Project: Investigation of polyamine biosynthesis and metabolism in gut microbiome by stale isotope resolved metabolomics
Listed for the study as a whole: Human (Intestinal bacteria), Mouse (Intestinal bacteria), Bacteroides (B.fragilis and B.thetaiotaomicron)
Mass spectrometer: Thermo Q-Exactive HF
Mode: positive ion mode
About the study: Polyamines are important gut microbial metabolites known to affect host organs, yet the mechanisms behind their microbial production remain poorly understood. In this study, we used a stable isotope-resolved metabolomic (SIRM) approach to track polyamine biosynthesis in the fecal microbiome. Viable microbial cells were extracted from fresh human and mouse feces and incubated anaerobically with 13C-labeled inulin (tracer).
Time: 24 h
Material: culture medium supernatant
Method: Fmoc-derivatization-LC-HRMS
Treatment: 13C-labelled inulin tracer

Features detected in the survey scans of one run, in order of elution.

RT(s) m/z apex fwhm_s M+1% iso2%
150 80.0500 1.1e6 4 - -
151 521.2391 2.3e6 7 - -
151 293.1904 1.5e6 8 9 -
151 296.1311 1.4e6 8 - -
151 248.9817 1.2e6 8 - -
151 262.1202 1.0e6 9 - -
151 159.0651 9.9e5 364 11 -
151 149.9774 6.8e5 58 - -
151 543.2210 1.2e6 8 36 10
151 136.0756 7.2e5 8 - -
151 301.0580 6.9e5 357 - -
151 114.0915 2.6e6 4 - -
151 299.0787 1.1e6 19 11 -
151 251.1234 9.2e5 10 - -
152 136.0214 1.8e6 14 - -
152 522.2425 7.0e5 7 21 -
152 81.0704 2.4e6 14 - -
152 263.1293 1.7e6 9 - -
152 120.0389 1.4e6 3 - -
153 235.1074 3.1e6 9 14 -
153 118.0864 6.2e5 53 - -
153 228.0475 1.4e6 9 9 -
153 206.0658 9.6e5 10 - -
153 89.0602 2.9e6 3 - -
153 172.1159 1.3e6 8 - -
153 129.1274 8.5e5 4 - -
154 121.1013 8.8e5 13 - -
154 120.0389 1.8e6 1 - -
154 118.0322 1.2e6 8 - -
154 87.0445 9.5e5 79 - -
155 101.0966 1.4e6 2 - -
155 300.2013 1.0e6 8 - -
155 128.9508 9.8e5 3 - -
155 102.1280 9.7e5 5 - -
155 130.0079 8.7e5 6 - -
156 283.1748 1.5e6 8 16 -
156 80.0501 1.0e6 4 - -
156 149.0447 6.0e5 1 - -
156 198.0525 5.6e5 8 - -
156 328.2324 5.8e5 8 21 -
156 100.0760 1.2e6 31 - -
157 91.0394 1.9e6 7 - -
157 79.0548 1.9e6 11 - -
157 101.0964 1.5e6 3 - -
157 89.0602 3.1e6 11 - -
157 108.0527 1.1e6 48 - -
158 149.0448 6.7e5 6 - -
159 116.0527 1.9e6 27 - -
159 106.9922 6.1e5 18 - -
159 296.1883 1.1e6 8 - -
159 130.0079 8.5e5 1 4 -
160 128.9508 9.6e5 5 - -
160 135.1167 1.4e6 5 - -
161 130.0079 8.9e5 3 - -
161 190.0496 8.9e5 11 - -
162 80.0500 1.1e6 4 - -
162 102.1280 9.4e5 3 - -
162 87.0809 7.9e5 5 - -
163 91.0394 1.8e6 2 - -
163 95.0859 6.4e5 26 - -
164 91.0394 1.9e6 1 - -
165 261.1376 6.0e5 4 - -
165 79.0548 1.9e6 5 - -
165 121.1012 9.8e5 13 - -
165 97.0652 5.8e5 37 - -
165 106.9922 5.8e5 48 - -
166 201.1019 7.6e5 10 17 -
167 262.1202 8.1e5 8 - -
167 136.0756 6.4e5 7 - -
168 136.0214 1.8e6 6 - -
168 149.0447 6.8e5 8 - -
168 101.0964 1.6e6 3 - -
168 543.2209 9.2e5 6 - -
169 83.0861 8.1e5 7 - -
169 284.1082 1.8e6 8 - -
169 261.1377 7.0e5 4 - -
169 114.0916 2.7e6 3 - -
169 197.1201 1.0e6 9 - -
169 197.1378 9.9e5 8 - -
170 139.1116 1.5e6 80 - -
170 135.1167 1.3e6 5 - -
170 115.1119 1.2e6 11 - -
170 143.1429 8.2e5 21 - -
170 81.0704 2.3e6 9 - -
170 79.0548 1.9e6 1 - -
171 101.0964 1.6e6 3 - -
171 85.0653 1.0e6 45 - -
171 169.1333 1.0e6 8 15 -
171 198.1254 7.9e5 8 - -
171 219.1100 7.4e5 9 14 -
171 102.1280 1.1e6 13 - -
172 136.0214 1.7e6 3 - -
172 337.1265 8.4e5 6 30 -
172 149.0447 6.8e5 3 - -
172 315.1447 6.7e5 8 18 -
173 135.1167 1.3e6 4 - -
173 108.0527 1.0e6 21 - -
173 114.0916 2.4e6 2 - -
173 91.0394 1.8e6 3 - -
173 101.0965 1.7e6 2 - -
174 102.0133 4.9e5 250 - -
174 371.1007 3.1e6 405 - -
174 130.0498 1.3e6 2 - -
174 81.0704 2.2e6 2 - -
174 87.0809 8.6e5 31 - -
175 79.0548 1.9e6 10 - -
175 185.1283 1.3e6 9 - -
176 91.0394 1.9e6 6 - -
177 136.0214 1.7e6 11 - -
177 137.0596 6.0e5 3 - -
177 135.1167 1.3e6 3 - -
178 227.1386 8.5e5 9 - -
178 218.1019 6.8e5 8 10 -
178 149.0447 6.5e5 5 - -
179 88.0398 2.5e6 2 - -
179 91.0395 1.8e6 2 - -
179 102.0916 1.1e6 3 - -
179 80.0500 1.1e6 18 - -
180 239.0789 1.0e6 8 17 11
180 298.1338 6.7e5 9 16 -
180 241.0856 6.5e5 8 - -
181 197.1203 6.7e5 5 9 -
181 205.0969 2.9e6 8 13 -
181 121.0649 1.0e6 9 - -
181 184.0579 2.9e6 8 8 -
181 79.0548 1.9e6 4 - -
181 101.0964 1.6e6 9 - -
181 80.0500 9.7e5 1 - -
181 121.1013 9.0e5 103 - -
181 197.1196 7.2e5 6 8 -
181 95.0859 6.4e5 17 - -
181 111.1170 6.2e5 178 6 -
182 322.1604 1.5e6 7 17 -
182 277.1027 1.3e6 8 15 -
183 79.0548 1.9e6 9 - -
183 80.0500 1.0e6 2 - -
184 136.0214 1.7e6 8 - -
184 102.1280 1.0e6 3 - -
185 80.0500 1.0e6 2 - -
185 128.9508 8.6e5 3 - -
186 81.0704 2.3e6 8 - -
186 135.1167 1.3e6 2 - -
186 83.0861 7.8e5 16 - -
186 149.0447 6.1e5 4 - -
186 249.1230 2.1e6 7 16 -
187 80.0500 1.0e6 2 - -
187 102.1280 9.5e5 4 - -
187 130.0080 8.3e5 3 - -
189 80.0501 1.0e6 2 - -
189 120.0237 1.1e6 133 - -
189 100.0760 8.9e5 4 - -
189 149.0448 6.1e5 2 - -
191 81.0704 2.2e6 4 - -
191 149.0447 6.0e5 2 - -
191 80.0500 1.0e6 3 - -
191 144.1746 7.1e5 7 - -
191 129.1274 9.2e5 158 - -
192 227.1388 5.2e5 8 - -
192 128.9508 8.3e5 4 - -
192 290.1888 6.4e5 6 - -
193 599.3895 1.1e6 5 - -
193 137.1323 8.5e5 27 - -
193 149.0447 6.2e5 2 - -
193 135.1167 1.2e6 3 - -
193 95.0859 6.3e5 3 - -
193 217.0969 5.8e5 7 15 -
193 344.2274 2.4e6 6 16 3
193 327.2008 1.1e6 6 - -
193 239.1386 5.3e5 5 16 -
194 136.0214 1.7e6 4 - -
194 251.0821 2.5e6 7 - -
194 197.1026 8.4e5 5 - -
194 97.0652 5.5e5 57 - -
195 272.1852 3.1e6 6 18 -
195 179.0919 2.2e6 6 16 5
195 177.0853 1.2e6 6 - -
195 143.1429 8.3e5 14 - -
195 149.0447 5.6e5 1 - -
195 182.1003 8.0e5 7 - -
195 80.0500 1.0e6 4 - -
195 192.0145 8.6e5 9 - -
196 79.0548 2.0e6 19 - -
196 121.0649 1.3e6 4 - -
196 135.1167 1.2e6 4 - -
196 149.0448 6.5e5 2 - -
196 113.0963 6.4e5 113 - -
196 102.1280 1.0e6 4 - -
197 81.0704 2.3e6 8 - -
197 121.0649 1.6e6 3 9 -
197 149.0448 6.1e5 5 - -
198 180.1017 2.3e6 7 15 -
198 274.1182 2.4e6 7 15 -
198 102.1280 8.9e5 1 - -
198 143.1429 8.0e5 2 - -
199 80.0501 1.0e6 3 - -
200 121.0649 1.1e6 4 - -
200 81.0704 2.2e6 8 - -
200 91.0394 2.0e6 23 - -
201 136.0214 1.6e6 9 - -
203 344.2064 6.3e5 5 21 -
203 172.0061 8.5e5 7 - -
203 244.1078 1.0e6 6 16 -
203 130.0652 9.6e5 10 - -
203 137.0596 5.8e5 30 - -
204 229.1180 6.7e5 7 11 -
204 136.0215 1.7e6 7 - -
204 149.9774 1.3e6 10 - -
204 80.0501 1.1e6 3 - -
204 290.1860 5.3e5 6 - -
204 87.0809 8.7e5 225 - -
205 149.0448 6.2e5 4 - -
205 130.0080 8.0e5 3 - -
205 83.0861 7.6e5 17 - -
205 135.1167 1.3e6 7 - -
206 599.3896 7.0e5 6 41 -
206 231.1125 1.4e6 6 14 -
207 130.0080 8.5e5 12 - -
207 102.1280 1.1e6 8 - -
208 169.0759 2.8e6 5 12 -
208 102.1280 9.5e5 2 - -
209 267.1124 5.4e5 6 - -
209 81.0704 2.1e6 2 - -
209 245.1856 6.1e5 5 22 -
209 137.0596 5.6e5 10 - -
209 80.0501 1.1e6 5 - -
210 251.0821 9.4e5 6 - -
211 245.0951 7.4e5 8 - -
212 278.1853 1.9e6 5 33 -
212 136.0214 1.8e6 5 - -
212 294.8607 1.2e6 6 60 -
212 135.1167 1.1e6 3 - -
212 219.1125 9.0e5 6 16 -
212 95.0859 6.2e5 62 - -
213 80.0500 1.1e6 1 - -
213 81.0704 2.1e6 7 - -
214 229.1179 6.6e5 6 - -
214 102.1280 1.0e6 17 - -
214 85.0653 9.6e5 41 - -
214 371.2271 5.3e5 5 15 -
214 172.1119 5.2e5 7 - -
215 388.2535 2.1e6 5 16 3
215 376.1498 8.1e5 5 18 -
215 106.9922 4.9e5 8 - -
216 80.0501 1.0e6 5 - -
216 318.1702 7.1e5 6 - -
217 134.0544 2.4e6 6 - -
217 263.1387 2.7e6 5 14 -
217 212.0682 8.3e5 7 25 -
217 288.1340 6.8e5 8 - -
217 295.1851 1.1e6 5 - -
217 132.0477 9.8e5 6 - -
218 292.2009 1.4e6 5 35 -
218 149.0448 6.0e5 3 - -
218 81.0704 2.1e6 3 - -
218 260.1673 4.9e5 5 - -
218 313.2147 1.1e6 5 - -
218 278.1779 7.9e5 5 - -
219 149.0447 5.8e5 1 - -
219 231.1690 5.7e5 6 - -
219 80.0500 1.1e6 2 - -
219 276.1622 1.7e6 5 - -
219 258.1516 8.3e5 5 - -
219 229.1534 7.8e5 6 - -
219 170.1173 7.8e5 7 - -
219 275.1587 5.4e5 5 - -
220 316.1546 1.7e6 5 - -
220 292.1659 1.3e6 6 - -
220 315.1511 5.2e5 4 - -
220 106.9922 5.6e5 85 - -
221 270.1814 7.4e5 7 - -
221 137.0596 5.7e5 10 - -
221 114.0915 2.5e6 10 - -
221 80.0500 1.0e6 6 - -
222 81.0704 2.1e6 2 - -
222 120.0389 1.2e6 2 - -
223 207.1126 1.3e6 5 14 -
223 227.0811 1.1e6 5 - -
223 328.1763 1.9e6 9 18 -
223 149.0447 6.4e5 2 - -
224 328.1983 1.1e6 6 12 -
224 300.2166 7.3e5 5 - -
224 183.1127 1.3e6 6 11 -
224 225.0429 7.1e5 17 - -
225 226.0473 3.1e6 6 - -
225 224.0407 1.9e6 6 - -
225 120.0389 2.7e6 5 3 5
225 118.0322 1.6e6 6 - -
225 130.0080 8.0e5 9 - -
225 104.0498 1.9e6 2 - -
225 136.0756 1.4e6 2 - -
225 143.0394 6.2e5 55 - -
225 328.5337 5.4e5 5 - -
226 128.9508 9.3e5 48 - -
226 130.9663 5.9e5 22 - -
227 81.0704 2.2e6 4 - -
227 136.0215 1.6e6 2 - -
227 149.0448 6.4e5 3 - -
227 80.0500 1.1e6 1 - -
227 350.2063 3.1e6 6 42 -
227 258.1234 1.4e6 6 - -
227 83.0861 6.8e5 14 10 -
228 183.0916 2.0e6 5 14 -
228 135.1167 1.2e6 17 - -
228 130.0652 6.4e5 6 11 -
228 136.0756 1.9e6 3 9 -
228 79.0548 1.9e6 34 - -
228 253.0946 8.6e5 6 29 9
229 432.2799 1.6e6 5 - -
229 255.1013 7.8e5 6 27 11
229 149.0448 6.4e5 3 - -
229 115.0391 2.4e6 3 - -
229 87.0445 7.3e5 66 - -
230 255.0109 5.0e5 5 16 20
231 115.0391 2.4e6 5 7 -
231 102.1280 1.2e6 4 - -
231 80.0501 1.1e6 5 - -
231 143.0394 6.0e5 45 - -
231 136.0214 1.5e6 3 - -
232 81.0704 2.1e6 3 - -
232 108.0527 9.9e5 4 - -
232 419.0032 1.7e6 5 16 102
232 284.0738 9.5e5 1 11 -
232 167.1178 7.6e5 5 11 -
232 149.0448 6.1e5 2 - -
232 422.9970 5.0e5 5 13 -
233 136.0215 1.7e6 3 - -
233 80.0500 1.0e6 2 - -
234 414.0479 1.7e6 6 14 96
234 418.0416 5.2e5 6 - -
234 81.0705 2.2e6 2 - -
234 102.1280 1.0e6 2 - -
234 102.0916 6.9e5 39 - -
235 291.1537 1.6e6 5 - -
235 87.0445 6.9e5 4 - -
235 183.1490 6.1e5 5 7 -
236 81.0704 2.2e6 4 - -
236 135.1167 1.3e6 7 - -
236 212.1414 8.7e5 5 - -
236 211.1523 7.7e5 4 12 93
236 243.1125 6.5e5 6 18 -
236 279.1701 9.6e5 6 19 4
236 149.0448 6.0e5 2 - -
237 136.0214 1.6e6 6 - -
237 183.1127 1.6e6 6 13 -
237 102.1280 1.0e6 3 - -
237 155.1177 6.1e5 6 - -
238 130.0080 8.7e5 7 - -
239 85.0653 9.6e5 11 - -
239 195.1126 6.6e5 5 - -
239 128.1070 9.7e5 3 - -
240 476.3061 1.2e6 5 25 -
240 102.1280 1.1e6 2 - -
240 87.0445 5.4e5 4 - -
240 114.0915 2.6e6 9 - -
240 426.2017 1.3e6 8 - -
240 128.1071 1.1e6 4 10 -
240 217.0968 5.5e5 5 - -
240 123.0441 5.4e5 23 - -
241 372.2221 7.8e5 5 18 -
241 135.1167 1.1e6 6 - -
241 332.8711 6.6e5 6 68 -
242 136.0214 1.6e6 2 - -
242 214.9939 9.8e5 6 10 -
242 199.1439 9.1e5 5 15 -
242 312.1259 8.9e5 5 - -
243 178.0861 7.3e5 5 12 -
243 97.0652 5.5e5 78 - -
243 81.0704 2.1e6 4 - -
243 291.1268 6.4e5 5 - -
243 296.1438 5.8e5 6 - -
243 290.1235 5.6e5 5 - -
243 80.0500 1.0e6 5 - -
243 295.1404 6.4e5 5 - -
243 294.1369 5.9e5 5 - -
243 292.1302 5.9e5 5 - -
243 297.1471 5.7e5 5 - -
244 170.1174 6.7e5 6 13 -
244 114.0915 2.6e6 4 - -
244 230.0245 1.7e6 5 - -
244 238.1070 6.7e5 5 16 -
244 293.1335 5.6e5 5 - -
245 228.0177 1.2e6 6 19 16
245 150.0041 1.0e6 5 - -
245 212.0139 8.3e5 6 - -
245 102.1280 1.1e6 5 - -
245 212.1413 9.6e5 6 - -
245 210.0074 6.1e5 5 21 16
245 152.0107 1.6e6 5 - -
245 271.0510 1.2e6 6 19 13
245 273.0576 8.8e5 6 - -
245 312.1493 6.8e5 8 - -
246 85.0653 1.1e6 14 - -
247 81.0704 2.2e6 7 - -
247 116.0528 1.9e6 74 - -
247 277.1543 1.4e6 7 - -
247 135.1167 1.1e6 3 - -
247 137.1323 8.5e5 41 - -
247 83.0861 7.3e5 31 - -
247 114.0915 2.4e6 1 - -
248 150.0266 1.0e6 186 - -
